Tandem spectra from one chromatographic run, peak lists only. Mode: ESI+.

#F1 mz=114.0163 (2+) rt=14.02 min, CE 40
198.3215; 4 / 139.9673; 4 / 137.9676; 6 / 125.0095; 3 / 123.9642; 7 / 121.9659; 26 / 121.9574; 5 / 119.9573; 7 / 100.0059; 25 / 99.0059; 38 / 91.5424; 4 / 91.0008; 26 / 90.0006; 30 / 82.5374; 4 / 80.0343; 51 / 74.0602; 7 / 71.0291; 100 / 70.2111; 4 / 62.0239; 5 / 59.5213; 6 / 58.7782; 4 / 56.8310; 3

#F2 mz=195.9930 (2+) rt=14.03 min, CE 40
178.9911; 48 / 172.9780; 17 / 167.9712; 15 / 167.0701; 19 / 156.9750; 19 / 155.9741; 100 / 153.9590; 19 / 149.9613; 80 / 144.9828; 32 / 143.9745; 56 / 142.9673; 16 / 141.9590; 12 / 140.9514; 13 / 131.9742; 31 / 131.9511; 11 / 126.9724; 37 / 125.9647; 72 / 121.9668; 10 / 120.9591; 12 / 119.9511; 31 / 118.9434; 8 / 114.9482; 15 / 113.9636; 11 / 103.9558; 34 / 103.9491; 10 / 103.7248; 9 / 102.9486; 53 / 95.0494; 46 / 85.9454; 38 / 84.9377; 41 / 83.9300; 15 / 72.9372; 32 / 71.9403; 10 / 68.9430; 56 / 67.9350; 32 / 51.9403; 52

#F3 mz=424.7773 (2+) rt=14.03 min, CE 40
507.3717; 12 / 506.3607; 72 / 343.1946; 100 / 296.7369; 11 / 230.1702; 10 / 196.6124; 9 / 184.0747; 14 / 178.4652; 10 / 124.9993; 16 / 86.0966; 67 / 84.1028; 10 / 77.0770; 10 / 75.6423; 10 / 72.9999; 9 / 71.0730; 14 / 64.1395; 8 / 60.0776; 8

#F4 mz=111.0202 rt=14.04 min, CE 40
98.0073; 23 / 97.0096; 100 / 96.0091; 7 / 89.0021; 9 / 88.0042; 71 / 87.0039; 54 / 77.9989; 5 / 72.9125; 4

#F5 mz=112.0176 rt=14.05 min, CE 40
107.1379; 10 / 107.0275; 11 / 99.0064; 10 / 98.0073; 100 / 97.0096; 86 / 89.0021; 58 / 88.0046; 53

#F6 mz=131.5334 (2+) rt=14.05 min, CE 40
156.9906; 1 / 138.9797; 4 / 135.9696; 3 / 133.9744; 13 / 118.9672; 2 / 117.9595; 5 / 116.9719; 8 / 115.9638; 20 / 113.9635; 1 / 111.0203; 2 / 109.5154; 3 / 109.0190; 1 / 108.5174; 12 / 107.0124; 3 / 106.0146; 13 / 100.5099; 6 / 100.0144; 1 / 99.5120; 21 / 98.0072; 24 / 97.5115; 5 / 97.0096; 100 / 96.0091; 1 / 90.5071; 1 / 89.0021; 15 / 88.5064; 2 / 88.0043; 58 / 87.0039; 4 / 78.9988; 3 / 76.4961; 2 / 57.9351; 2

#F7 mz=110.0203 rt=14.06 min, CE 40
106.0150; 3 / 100.0447; 4 / 97.0094; 49 / 96.0095; 23 / 88.0042; 31 / 87.0040; 100 / 86.9113; 3 / 84.0027; 7 / 74.9979; 8 / 72.9371; 6 / 71.9405; 5

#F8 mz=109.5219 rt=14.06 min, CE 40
98.0134; 6 / 96.0094; 33 / 95.0115; 1 / 90.9480; 4 / 87.0041; 100 / 86.0065; 4 / 84.0028; 9 / 77.9986; 4 / 74.9977; 17 / 72.9370; 4 / 71.9404; 5 / 69.0449; 2

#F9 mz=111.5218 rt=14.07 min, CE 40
98.0074; 47 / 97.0095; 100 / 89.0021; 43 / 88.0041; 56

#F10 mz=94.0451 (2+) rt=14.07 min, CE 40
152.2003; 4 / 142.6656; 4 / 133.6418; 4 / 130.1517; 4 / 98.0332; 4 / 82.5369; 22 / 80.5356; 4 / 80.0343; 41 / 71.5296; 17 / 71.0291; 100 / 68.5266; 6 / 68.0498; 4 / 66.7786; 3 / 62.9240; 4 / 59.5213; 18 / 58.2251; 3 / 56.6861; 4 / 54.0343; 8

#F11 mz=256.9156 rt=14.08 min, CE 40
223.1619; 93 / 202.8713; 99 / 158.8600; 85 / 104.9879; 88 / 92.0836; 100 / 71.0175; 85 / 62.9937; 78

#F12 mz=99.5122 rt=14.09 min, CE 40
57.0451; 100 / 55.0546; 84

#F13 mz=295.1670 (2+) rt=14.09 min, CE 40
342.1454; 75 / 263.2924; 70 / 261.9194; 88 / 231.8993; 100 / 227.8653; 73 / 208.8846; 77 / 200.1043; 72 / 160.9718; 71 / 149.0235; 90 / 83.5861; 67 / 82.6082; 67 / 64.0636; 71 / 58.7533; 66

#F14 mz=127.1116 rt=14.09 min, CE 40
111.0917; 98 / 86.0599; 100 / 70.0652; 70 / 59.0607; 61 / 58.0727; 48

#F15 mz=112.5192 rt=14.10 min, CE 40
107.0120; 11 / 98.0072; 100 / 90.0008; 9 / 89.0018; 45 / 79.9967; 6

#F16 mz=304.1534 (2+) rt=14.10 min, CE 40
573.9458; 100 / 469.9460; 86 / 455.4012; 87 / 446.0302; 89 / 363.4734; 85 / 186.0840; 100 / 177.1250; 93 / 163.7196; 91 / 96.0878; 76 / 62.6423; 92 / 57.7827; 77 / 52.2779; 83

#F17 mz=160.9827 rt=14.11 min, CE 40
125.1251; 88 / 84.8181; 93 / 65.4268; 89 / 63.9165; 86 / 63.2253; 100

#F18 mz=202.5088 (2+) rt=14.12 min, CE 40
392.5138; 69 / 341.5163; 71 / 246.4672; 70 / 155.9750; 100 / 143.9754; 96 / 138.0650; 68 / 82.5652; 73 / 79.6706; 61 / 78.7531; 69 / 76.2299; 53

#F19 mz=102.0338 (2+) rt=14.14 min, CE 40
88.0233; 2 / 79.0179; 2 / 76.5149; 2 / 67.5100; 2 / 61.0480; 5 / 61.0399; 10 / 60.0448; 100 / 59.0607; 23 / 56.9651; 5

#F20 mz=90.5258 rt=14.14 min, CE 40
67.3763; 96 / 63.3530; 100

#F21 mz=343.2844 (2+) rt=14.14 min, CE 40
400.6397; 9 / 264.2683; 60 / 184.5386; 8 / 184.0734; 100 / 159.4370; 7 / 138.2607; 8 / 127.8778; 7 / 124.9997; 40 / 116.8852; 7 / 100.8017; 7 / 96.0814; 7 / 86.0963; 55 / 82.0648; 9 / 81.8428; 8 / 81.0696; 8 / 71.0856; 11 / 59.1582; 7 / 57.0700; 10 / 51.4143; 7

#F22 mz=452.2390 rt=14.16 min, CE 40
452.2414; 100 / 93.0365; 38 / 77.0418; 34 / 61.0109; 17 / 51.9061; 18

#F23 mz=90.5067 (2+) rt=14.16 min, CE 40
100.5048; 57 / 92.0835; 100 / 80.9819; 44 / 65.7569; 45 / 60.0687; 50

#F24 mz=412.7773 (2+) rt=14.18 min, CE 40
507.3586; 25 / 506.3601; 73 / 485.0284; 19 / 338.2117; 28 / 337.2036; 100 / 319.1934; 35 / 232.1605; 22 / 184.0753; 26 / 124.9999; 28 / 90.3062; 16 / 88.0176; 19 / 86.0966; 92 / 84.1692; 23 / 71.0732; 24

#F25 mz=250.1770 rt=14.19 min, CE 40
234.3462; 37 / 140.0151; 41 / 82.6126; 37 / 78.1646; 41 / 71.9807; 33 / 63.7434; 36 / 63.6914; 35 / 57.0702; 100 / 56.6712; 37

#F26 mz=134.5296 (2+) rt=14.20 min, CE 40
162.9836; 2 / 160.9825; 2 / 142.9730; 2 / 139.9671; 11 / 137.9673; 16 / 123.9648; 1 / 122.9647; 3 / 121.9661; 5 / 121.9570; 11 / 120.9653; 9 / 119.9573; 22 / 113.0167; 2 / 111.5138; 8 / 110.5136; 12 / 109.0108; 9 / 108.0114; 12 / 107.0858; 2 / 102.5083; 21 / 102.0104; 2 / 101.5085; 31 / 100.5078; 2 / 100.0058; 64 / 99.5078; 7 / 99.0059; 100 / 98.5078; 3 / 98.0077; 2 / 94.0406; 1 / 91.0007; 42 / 90.5026; 5 / 90.0008; 60 / 80.9957; 2 / 78.4927; 1 / 63.9274; 1 / 61.9280; 3 / 56.4998; 1 / 56.2298; 1

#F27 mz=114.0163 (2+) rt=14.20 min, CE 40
137.9677; 8 / 123.9650; 9 / 121.9661; 19 / 121.9572; 6 / 119.9572; 6 / 108.0115; 10 / 101.5086; 9 / 100.0062; 32 / 99.0063; 48 / 94.2293; 5 / 92.0820; 7 / 92.0660; 5 / 91.0007; 43 / 90.0007; 42 / 83.0603; 10 / 82.5372; 7 / 80.0347; 52 / 74.0599; 8 / 71.0291; 100 / 64.9276; 6 / 62.9294; 6 / 59.5215; 7 / 57.3917; 4 / 56.0496; 7 / 52.7573; 5

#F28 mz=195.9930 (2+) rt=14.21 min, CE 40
178.9908; 39 / 172.9770; 7 / 167.9718; 15 / 167.0699; 10 / 156.9743; 13 / 155.9742; 100 / 153.9588; 26 / 149.9610; 64 / 144.9827; 28 / 143.9747; 38 / 142.9672; 11 / 140.9514; 12 / 137.9630; 7 / 131.9740; 15 / 131.9505; 13 / 126.9719; 16 / 125.9637; 57 / 120.9587; 15 / 119.9511; 26 / 119.7762; 7 / 118.9432; 22 / 113.9634; 25 / 103.9561; 15 / 102.9484; 56 / 101.9405; 7 / 95.0488; 38 / 92.0761; 20 / 90.9477; 8 / 85.9454; 24 / 84.9375; 27 / 83.9299; 15 / 72.9372; 13 / 71.9402; 9 / 68.9429; 43 / 67.9350; 15 / 51.9403; 29

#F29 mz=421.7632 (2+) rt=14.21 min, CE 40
772.8416; 8 / 507.3623; 29 / 506.3615; 84 / 502.3286; 8 / 396.8341; 8 / 348.1795; 7 / 337.1655; 13 / 243.1035; 7 / 189.0060; 16 / 184.0733; 39 / 174.9905; 12 / 163.0159; 10 / 155.0012; 10 / 152.0001; 7 / 140.9843; 9 / 124.9998; 39 / 124.9910; 7 / 104.0184; 7 / 98.9841; 10 / 89.2808; 7 / 86.0966; 100 / 71.0728; 10 / 62.1254; 7 / 60.8118; 6

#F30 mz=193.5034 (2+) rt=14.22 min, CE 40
259.3466; 13 / 190.1819; 13 / 178.9908; 50 / 168.7406; 12 / 155.9743; 98 / 143.9746; 66 / 135.0437; 100 / 125.9642; 63 / 120.9582; 14 / 107.2995; 13 / 102.9482; 73 / 94.3921; 13 / 84.9378; 28 / 73.2603; 11 / 72.2736; 12 / 68.9427; 11 / 54.8786; 12 / 50.3959; 11 / 50.3601; 10

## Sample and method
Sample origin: Canis lupus familiaris
Acquired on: Thermo Q Exactive Orbitrap
Material: serum
Sample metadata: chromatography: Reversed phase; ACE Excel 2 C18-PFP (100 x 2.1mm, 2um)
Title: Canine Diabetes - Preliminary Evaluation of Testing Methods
